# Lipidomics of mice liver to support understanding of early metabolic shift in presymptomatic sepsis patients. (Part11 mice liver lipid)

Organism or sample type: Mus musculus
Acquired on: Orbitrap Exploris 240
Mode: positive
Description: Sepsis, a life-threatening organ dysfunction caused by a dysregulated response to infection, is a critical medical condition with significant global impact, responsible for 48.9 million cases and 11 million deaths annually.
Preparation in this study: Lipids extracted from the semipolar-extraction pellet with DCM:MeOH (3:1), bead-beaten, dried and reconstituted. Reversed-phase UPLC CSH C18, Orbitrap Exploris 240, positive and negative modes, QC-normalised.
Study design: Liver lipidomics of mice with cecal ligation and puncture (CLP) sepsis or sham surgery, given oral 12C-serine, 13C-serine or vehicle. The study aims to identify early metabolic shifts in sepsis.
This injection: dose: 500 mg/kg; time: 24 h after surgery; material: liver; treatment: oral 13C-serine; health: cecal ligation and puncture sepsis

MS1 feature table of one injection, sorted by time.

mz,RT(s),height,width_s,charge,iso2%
341.305,188,1.2e6,3,1,-
769.574,188,1.2e6,3,1,16
746.595,188,1.2e6,5,-,-
791.548,188,7.4e5,4,1,44
371.240,188,7.1e5,5,1,-
397.272,188,6.4e5,4,1,-
853.538,188,6.1e5,5,1,26
557.444,188,4.6e5,3,-,-
785.599,188,4.0e5,3,1,37
427.290,188,3.8e5,5,1,-
825.534,188,3.5e5,4,1,-
770.535,188,3.4e5,3,1,-
236.168,188,3.0e5,6,-,-
762.569,188,3.0e5,5,-,-
875.519,188,2.6e5,5,1,-
785.548,188,2.6e5,3,1,-
376.342,188,2.5e5,3,-,-
768.579,188,2.4e5,3,-,-
707.602,188,2.2e5,3,-,-
869.561,188,2.1e5,4,1,-
654.332,188,2.1e5,5,1,-
1006.719,188,2.0e5,5,1,30
453.254,188,1.5e5,5,-,-
518.369,188,1.5e5,5,-,-
760.463,188,1.3e5,45,1,-
1034.678,188,1.3e5,7,1,-
396.332,188,1.3e5,27,-,-
854.490,188,1.2e5,3,1,-
615.454,188,1.2e5,5,-,-
524.371,188,1.2e5,4,-,-
921.507,188,1.2e5,5,-,-
202.078,189,1.2e6,4,1,-
429.279,189,4.6e5,6,1,-
527.220,189,4.1e5,6,1,-
818.566,189,3.2e5,3,1,-
847.516,189,3.1e5,5,-,-
718.502,189,3.0e5,3,1,-
780.517,189,2.7e5,5,1,-
768.652,189,2.7e5,4,-,-
931.534,189,2.5e5,5,1,-
331.248,189,2.5e5,6,-,-
203.086,189,2.1e5,4,-,-
553.408,189,1.8e5,4,-,-
627.423,189,1.8e5,5,1,-
607.457,189,1.7e5,4,-,-
503.328,189,1.7e5,3,-,-
274.274,189,1.7e5,46,-,-
643.418,189,1.6e5,5,-,-
629.439,189,1.5e5,5,1,-
760.647,189,1.3e5,4,-,-
645.432,189,1.3e5,5,-,-
638.464,189,1.3e5,6,-,-
725.610,189,1.3e5,3,-,-
543.193,189,1.2e5,5,-,-
646.473,189,1.2e5,10,-,-
769.672,189,4.8e5,5,-,-
595.207,189,2.8e5,6,-,-
465.250,189,2.1e5,5,-,-
304.300,189,2.0e5,45,-,-
614.484,189,1.5e5,42,-,-
605.441,189,1.4e5,4,-,-
283.175,189,1.2e5,45,-,-
784.684,190,5.8e5,5,1,-
797.702,190,4.3e5,6,-,-
579.245,190,2.5e5,6,1,-
710.394,190,1.7e5,7,-,-
503.224,190,1.3e5,6,-,-
543.341,190,1.2e5,23,-,-
480.405,191,6.3e5,3,1,-
424.342,191,3.9e5,4,1,-
452.374,191,3.1e5,3,1,-
614.143,191,6.7e5,4,1,38
772.464,191,1.8e5,5,1,-
716.401,192,1.5e5,5,1,-
550.236,193,3.8e5,4,1,29
429.089,193,2.2e5,4,-,-
440.358,193,1.5e5,46,-,-
228.105,193,1.4e5,45,-,-
449.115,193,1.3e5,3,-,-
484.384,194,1.6e5,45,-,-
413.267,194,1.4e5,5,-,-
391.284,195,1.9e5,4,-,-
464.374,195,1.4e5,5,1,-
232.928,195,1.2e5,32,-,-
554.176,195,1.1e6,4,1,32
519.139,195,6.0e5,4,1,33
582.207,195,5.2e5,4,1,33
559.131,195,3.1e5,4,1,32
282.905,195,2.8e5,32,-,-
447.099,195,2.5e5,3,1,20
575.106,195,2.4e5,4,1,50
540.447,195,1.4e5,43,-,-
755.560,196,2.8e5,3,1,-
596.223,196,2.4e5,5,1,23
503.108,196,2.2e5,4,1,26
524.130,196,1.8e5,3,1,-
738.534,196,1.3e5,5,-,-
656.226,197,2.4e5,4,-,-
570.458,197,1.9e5,46,-,-
568.192,197,1.7e5,3,-,-
521.117,197,1.6e5,3,1,-
528.411,197,1.4e5,45,-,-
611.167,197,1.3e5,4,-,-
681.845,197,1.2e5,31,-,-
781.580,198,1.3e5,5,1,-
430.389,199,8.1e5,3,1,-
259.190,199,8.0e5,3,1,-
409.272,199,7.7e5,3,1,-
241.180,199,1.9e5,3,-,-
388.342,199,1.7e5,3,-,-
588.448,201,1.7e5,3,1,-
593.402,201,1.4e5,3,-,-
452.446,203,2.7e5,4,1,-
340.284,205,1.5e5,4,2,-
371.101,205,1.2e6,4,1,18
478.178,205,1.0e6,4,1,24
297.082,205,2.4e5,5,1,-
506.209,205,1.5e5,3,-,-
355.070,205,1.3e5,5,1,-
656.226,206,4.0e5,4,1,-
593.158,206,1.9e5,3,-,-
431.068,206,1.6e5,3,1,-
538.145,207,3.5e5,3,1,34
521.118,207,1.6e5,4,1,24
594.158,207,1.3e5,3,1,-
630.172,207,1.2e5,3,-,-
694.400,207,1.2e5,3,1,-
490.426,208,1.9e5,6,1,-
616.413,209,1.6e5,3,1,-
512.467,211,1.3e5,4,1,-
411.344,211,2.0e5,4,1,-
546.407,213,6.8e5,4,1,9
368.425,213,5.0e5,5,1,-
473.318,213,4.9e5,4,1,-
518.375,213,2.4e5,4,1,-
584.452,213,2.0e5,3,1,-
580.192,213,1.4e5,3,1,-
566.176,214,5.0e5,4,1,30
299.062,214,2.0e5,5,1,-
478.178,216,2.0e5,3,1,25
355.070,217,1.7e5,4,1,-
362.298,217,1.1e6,4,2,-
484.436,218,1.4e5,5,1,-
562.402,219,3.2e5,4,1,-
489.313,219,1.8e5,4,1,-
510.452,219,1.3e5,5,-,-
481.284,220,4.7e5,3,1,-
839.563,220,2.3e5,5,1,-
407.316,220,2.3e5,3,-,-
546.407,220,2.0e5,3,-,-
220.935,220,1.4e5,31,-,-
518.376,221,7.4e5,4,1,-
497.258,221,2.7e5,3,1,-
560.423,221,1.9e5,3,1,-
502.344,221,1.3e5,3,-,-
720.874,221,1.3e5,15,-,-
388.394,223,1.1e6,71,1,-
867.516,223,1.0e6,3,-,-
889.499,223,9.5e5,5,1,-
463.131,223,5.9e5,6,-,-
288.922,223,4.9e5,148,-,-
519.139,223,4.4e5,5,-,-
729.224,224,1.3e6,5,-,-
716.229,224,1.1e6,4,-,-
315.093,224,1.1e6,5,-,-
355.070,224,1.1e6,3,-,-
429.089,224,9.7e5,4,-,-
297.082,224,9.3e5,5,-,-
717.230,224,8.7e5,4,1,-
385.274,224,7.3e5,5,-,-
838.559,224,5.7e5,9,-,-
359.029,224,4.4e5,5,-,-
203.086,225,9.9e5,5,-,-
299.062,225,7.3e5,4,-,-
227.451,225,5.5e5,4,-,-
720.539,225,4.6e5,6,-,-
645.434,225,4.3e5,11,-,-
482.405,225,4.2e5,10,-,-
743.240,225,4.1e5,5,-,-
630.193,225,5.5e5,5,-,-
360.363,225,5.0e5,231,-,-
225.043,225,3.4e5,4,-,-
656.226,226,1.1e6,5,-,-
628.195,226,1.0e6,7,-,-
629.195,226,8.3e5,5,-,-
657.227,226,9.0e5,6,1,-
668.510,226,5.6e5,5,-,-
438.379,226,1.7e5,57,-,-
432.280,227,1.3e5,56,-,-
790.558,228,4.9e5,6,1,18
656.471,228,1.4e5,8,-,-
696.542,228,4.0e5,11,1,-
572.422,229,6.8e5,6,1,17
354.410,229,4.5e5,5,1,-
499.334,229,4.0e5,5,1,-
573.452,229,1.3e5,6,1,-
712.536,229,1.2e5,6,-,-
544.391,230,3.0e5,5,1,-
759.232,230,1.4e5,44,-,-
814.559,230,1.8e5,5,1,-
